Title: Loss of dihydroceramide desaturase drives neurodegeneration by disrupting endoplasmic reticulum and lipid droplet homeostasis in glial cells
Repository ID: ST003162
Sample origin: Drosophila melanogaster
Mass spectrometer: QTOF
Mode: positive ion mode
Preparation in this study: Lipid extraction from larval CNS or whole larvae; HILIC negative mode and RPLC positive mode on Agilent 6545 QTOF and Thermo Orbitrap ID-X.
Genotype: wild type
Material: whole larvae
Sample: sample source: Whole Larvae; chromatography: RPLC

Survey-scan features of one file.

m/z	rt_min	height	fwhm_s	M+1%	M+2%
726.661	22.19	4.0e3	9	46	-
818.710	22.19	1.4e3	12	-	-
821.663	22.20	4.1e3	8	55	24
836.766	22.20	1.6e3	13	-	-
816.707	22.21	4.3e3	9	72	-
146.912	22.21	1.4e3	46	-	-
837.635	22.22	1.7e3	9	-	-
773.607	22.22	1.6e3	9	-	-
900.800	22.22	1.4e3	10	72	-
752.676	22.23	4.4e3	8	59	-
757.632	22.23	3.5e3	7	56	-
364.234	22.27	1.6e3	236	-	-
783.647	22.29	2.0e3	12	-	-
778.692	22.31	2.1e3	16	-	-
230.064	22.36	1.5e3	68	-	-
994.329	22.38	3.1e3	5	-	-
996.329	22.39	2.9e3	6	60	34
995.330	22.40	2.9e3	5	-	-
761.605	22.43	8.6e3	5	49	22
796.737	22.44	4.7e3	5	-	-
782.717	22.44	2.4e3	6	46	-
781.703	22.44	2.1e3	5	-	-
495.440	22.45	2.0e3	6	-	-
808.733	22.46	6.1e3	6	46	-
807.718	22.46	4.7e3	6	-	-
829.605	22.46	1.5e3	4	82	58
822.754	22.47	9.1e3	6	63	-
856.624	22.47	1.9e3	6	74	-
521.453	22.48	2.4e3	6	-	-
870.739	22.48	1.7e3	21	-	-
848.770	22.49	8.2e3	6	57	-
834.747	22.50	5.1e3	7	51	-
882.639	22.50	1.7e3	6	63	-
833.734	22.51	4.9e3	7	-	-
888.801	22.53	8.7e3	6	60	-
874.785	22.53	3.5e3	6	64	-
839.652	22.54	9.4e3	7	53	24
859.749	22.55	2.9e3	6	87	-
844.738	22.59	9.2e3	6	77	30
928.832	22.59	2.5e3	6	65	-
865.665	22.59	2.2e3	8	65	-
849.694	22.59	5.6e3	7	52	18
914.816	22.59	1.7e3	6	59	-
754.691	22.64	3.9e3	11	-	-
871.747	22.64	1.4e3	25	-	-
1068.348	22.67	3.9e3	5	91	92
759.647	22.68	2.9e3	10	52	-
755.695	22.69	2.0e3	11	-	-
785.663	22.69	3.8e3	11	55	-
865.801	22.69	1.6e3	18	-	-
780.707	22.70	5.9e3	11	56	23
870.752	22.70	1.5e3	8	-	-
801.636	22.71	1.4e3	12	-	-
896.770	22.72	6.0e3	6	61	-
806.723	22.72	3.7e3	16	-	-
917.699	22.72	2.1e3	6	-	-
812.682	22.72	1.6e3	12	-	-
980.863	22.72	1.6e3	6	74	-
901.725	22.73	4.0e3	6	69	-
811.678	22.75	2.8e3	14	-	-
230.064	22.75	1.4e3	21	-	-
832.738	22.75	1.4e3	17	-	-
903.727	22.76	2.9e3	9	48	-
521.440	22.77	1.5e3	19	-	-
898.773	22.78	3.0e3	13	-	-
205.069	22.80	1.7e3	16	-	-
700.625	22.84	1.5e3	3	48	-
82.945	22.85	1.5e3	45	-	-
789.636	22.86	3.0e3	6	63	-
835.749	22.88	5.6e3	6	-	-
838.785	22.88	7.2e3	5	55	18
885.657	22.88	1.6e3	6	-	-
824.764	22.89	3.3e3	6	-	-
857.636	22.89	1.9e3	6	67	53
836.765	22.90	7.9e3	5	49	-
1142.366	22.90	3.3e3	5	106	101
549.487	22.90	2.9e3	4	31	-
521.450	22.90	1.9e3	5	-	-
420.322	22.90	1.3e3	97	-	-
884.656	22.91	2.7e3	6	-	-
862.780	22.93	7.1e3	6	53	-
861.765	22.93	5.0e3	6	-	-
883.652	22.93	1.6e3	6	-	-
910.671	22.93	1.8e3	6	65	-
893.684	22.93	1.6e3	5	59	-
889.800	22.93	1.5e3	6	-	-
902.816	22.94	3.2e3	6	59	-
916.832	22.96	7.9e3	6	70	-
867.682	22.96	5.8e3	7	64	29
888.794	22.96	2.5e3	6	-	-
887.781	22.96	2.1e3	6	-	-
276.196	22.97	1.3e3	21	-	-
874.774	23.00	3.9e3	9	-	-
877.725	23.03	8.4e3	6	59	19
956.863	23.03	4.2e3	6	73	30
893.698	23.03	2.8e3	6	-	-
942.848	23.03	2.7e3	6	72	-
123.088	23.03	2.1e3	69	-	-
898.785	23.05	7.8e3	5	78	34
894.703	23.05	2.1e3	7	-	-
919.713	23.05	1.5e3	5	81	-
968.861	23.05	1.4e3	7	69	-
903.741	23.06	4.6e3	6	64	21
813.694	23.06	4.1e3	11	54	-
783.726	23.06	3.8e3	9	30	-
787.678	23.06	3.4e3	8	52	-
982.877	23.06	2.3e3	6	75	-
808.738	23.07	8.7e3	11	61	-
782.723	23.08	6.4e3	9	-	-
1216.386	23.09	2.4e3	4	102	-
834.754	23.10	4.8e3	12	-	-
839.709	23.10	2.6e3	12	58	-
926.801	23.14	2.0e3	12	-	-
860.769	23.20	1.4e3	15	-	-
863.781	23.25	5.8e3	7	-	-
801.695	23.25	5.8e3	6	50	21
864.797	23.26	9.3e3	5	51	-
880.830	23.26	8.7e3	6	52	16
866.815	23.26	5.7e3	6	54	19
1291.405	23.26	2.1e3	5	88	85
885.668	23.26	1.8e3	5	-	-
817.667	23.26	1.4e3	8	66	-
549.486	23.27	1.8e3	5	-	-
577.518	23.27	1.7e3	5	-	-
1290.403	23.27	1.6e3	4	-	-
890.811	23.27	6.8e3	6	55	-
912.687	23.27	2.6e3	6	69	-
911.683	23.27	1.7e3	4	-	-
904.832	23.28	8.9e3	6	72	-
889.797	23.28	4.4e3	6	-	-
938.702	23.28	1.8e3	4	60	-
945.867	23.31	2.8e3	7	-	-
856.735	23.31	1.8e3	6	-	-
958.879	23.32	7.3e3	6	67	27
895.711	23.32	3.4e3	7	55	-
930.847	23.32	1.9e3	8	93	-
916.825	23.32	1.5e3	7	58	-
915.812	23.32	1.4e3	5	-	-
879.741	23.33	9.4e3	6	63	20
944.863	23.33	5.2e3	5	-	-
921.723	23.33	1.6e3	10	58	-
900.801	23.34	1.0e4	6	78	34
905.756	23.34	3.5e3	6	72	32
984.894	23.34	2.9e3	6	67	-
970.879	23.36	1.6e3	6	71	-
836.770	23.38	9.8e3	9	-	-
841.725	23.38	3.9e3	9	62	-
415.212	23.39	1.4e3	18	-	-
810.754	23.41	9.7e3	8	58	18
862.785	23.42	4.0e3	11	-	-
349.215	23.42	2.1e3	135	-	-
837.772	23.42	5.9e3	10	-	-
815.709	23.42	3.4e3	7	67	-
954.834	23.42	1.5e3	9	-	-
867.741	23.46	1.6e3	9	-	-
205.069	23.52	1.4e3	14	-	-
845.699	23.56	1.6e3	7	-	-
906.848	23.57	8.4e3	6	59	-
871.716	23.57	6.8e3	5	60	25
829.725	23.57	5.7e3	6	51	19
898.737	23.57	2.8e3	6	36	-
908.863	23.58	9.6e3	6	57	18
892.827	23.58	5.8e3	5	49	-
895.851	23.58	3.9e3	7	30	-
891.813	23.58	3.7e3	6	-	-
918.843	23.59	2.7e3	6	-	-
917.828	23.59	2.1e3	6	-	-
946.879	23.60	1.0e4	6	64	-
986.910	23.60	6.0e3	7	65	23
897.731	23.60	3.4e3	6	-	-
923.744	23.60	2.1e3	6	58	-
930.836	23.60	1.5e3	7	-	-
907.772	23.61	4.8e3	7	74	25
972.894	23.61	3.6e3	6	66	-
122.054	23.62	1.8e3	23	-	-
929.830	23.63	1.8e3	8	-	-
869.756	23.66	1.8e3	6	73	-
864.801	23.67	6.1e3	8	68	-
843.739	23.70	1.8e3	8	84	-
838.785	23.71	7.3e3	8	65	20
890.816	23.71	1.9e3	12	-	-
123.089	23.74	2.0e3	12	-	-
923.882	23.85	2.8e3	6	-	-
962.911	23.86	8.5e3	5	66	24
936.895	23.86	6.0e3	5	71	24
948.894	23.86	5.5e3	5	65	-
883.772	23.86	5.2e3	5	59	19
857.755	23.86	3.3e3	6	53	-
974.910	23.86	2.6e3	5	70	-
988.926	23.87	3.8e3	6	64	27
909.788	23.87	2.9e3	6	53	-
931.847	23.88	1.6e3	6	-	-
930.848	23.88	1.5e3	8	-	-
517.428	23.88	1.3e3	118	-	-
572.487	23.91	1.5e3	166	-	-
893.832	23.94	1.4e3	16	-	-
504.353	23.95	1.7e3	196	-	-
866.816	23.97	3.2e3	10	60	-
624.636	24.00	1.4e3	163	-	-
420.320	24.03	2.0e3	98	-	-
92.012	24.03	1.4e3	87	-	-
388.262	24.07	1.4e3	48	-	-
950.911	24.09	3.6e3	6	74	-
97.064	24.09	1.3e3	4	-	-
964.926	24.10	5.5e3	5	71	23
906.848	24.10	5.3e3	6	79	-
209.154	24.10	1.4e3	5	-	-
885.787	24.10	2.9e3	5	60	-
932.863	24.10	1.8e3	11	-	-
990.941	24.11	1.9e3	6	64	-
933.866	24.12	1.7e3	7	-	-
806.796	24.16	1.4e3	5	-	-
894.848	24.20	2.5e3	11	66	-
123.082	24.22	2.0e3	9	-	-
920.863	24.25	1.5e3	12	-	-
978.941	24.30	3.6e3	6	68	32
913.818	24.30	2.5e3	6	64	-
123.080	24.30	1.7e3	2	-	-
82.945	24.30	1.4e3	70	-	-
935.881	24.31	2.0e3	7	-	-
123.091	24.31	1.8e3	2	-	-
992.957	24.32	5.4e3	5	69	31
430.315	24.33	1.3e3	13	-	-
960.894	24.34	1.5e3	10	-	-
934.879	24.37	2.0e3	9	-	-
834.826	24.39	1.9e3	4	-	-
468.389	24.39	1.5e3	210	-	-
1006.973	24.42	1.4e3	11	-	-
448.328	24.42	1.3e3	9	-	-
922.879	24.43	2.8e3	8	78	-
369.351	24.43	2.3e3	8	-	-
628.551	24.44	1.4e3	142	-	-
432.286	24.44	1.6e3	36	-	-
415.213	24.49	1.4e3	26	-	-
936.895	24.52	3.7e3	7	68	-
97.064	24.52	1.6e3	7	-	-
962.910	24.53	1.3e3	8	72	-
1020.988	24.54	1.4e3	10	69	-
862.857	24.60	2.1e3	5	74	-
951.914	24.60	1.7e3	7	-	-
950.910	24.64	2.1e3	8	-	-
239.150	24.69	1.4e3	11	-	-
59.060	24.73	1.7e3	59	-	-
74.096	24.74	1.5e3	4	-	-
964.926	24.75	2.2e3	9	59	-
84.960	24.75	1.3e3	19	-	-
512.503	24.77	1.4e3	26	-	-
890.889	24.82	3.9e3	6	70	28
488.394	24.84	1.8e3	114	-	-
502.320	24.85	2.1e3	137	-	-
540.535	24.85	1.3e3	76	-	-
992.957	24.94	1.4e3	7	64	-
395.257	25.01	1.6e3	188	-	-
556.442	25.03	1.4e3	28	-	-
85.910	25.04	2.1e3	144	-	-
302.305	25.05	1.6e3	132	-	-
84.960	25.14	1.7e3	55	-	-
432.286	25.19	1.5e3	27	-	-
123.081	25.26	1.7e3	3	-	-
388.263	25.30	1.8e3	75	-	-
556.442	25.30	1.4e3	64	-	-
74.096	25.33	1.4e3	5	-	-
276.196	25.34	1.4e3	134	-	-
123.089	25.43	2.6e3	94	-	-
402.285	25.49	1.5e3	131	-	-
92.012	25.62	1.4e3	40	-	-
432.286	25.65	1.4e3	33	-	-
93.037	25.71	1.4e3	5	-	-
74.096	25.71	1.5e3	8	-	-
59.060	25.82	1.8e3	71	-	-
496.421	25.82	1.5e3	214	-	-
201.103	25.90	1.4e3	40	-	-
275.278	25.91	1.4e3	15	-	-
129.102	25.95	1.4e3	41	-	-
84.960	26.11	1.5e3	31	-	-
344.233	26.15	1.4e3	7	-	-
123.089	26.17	2.1e3	9	-	-
138.128	26.20	1.4e3	148	-	-
82.945	26.38	1.5e3	70	-	-
258.279	26.42	1.4e3	125	-	-
123.089	26.59	2.4e3	33	-	-
93.037	26.60	1.4e3	24	-	-
274.156	26.65	1.5e3	12	-	-
432.284	26.69	1.7e3	53	-	-
123.085	26.89	1.7e3	3	-	-
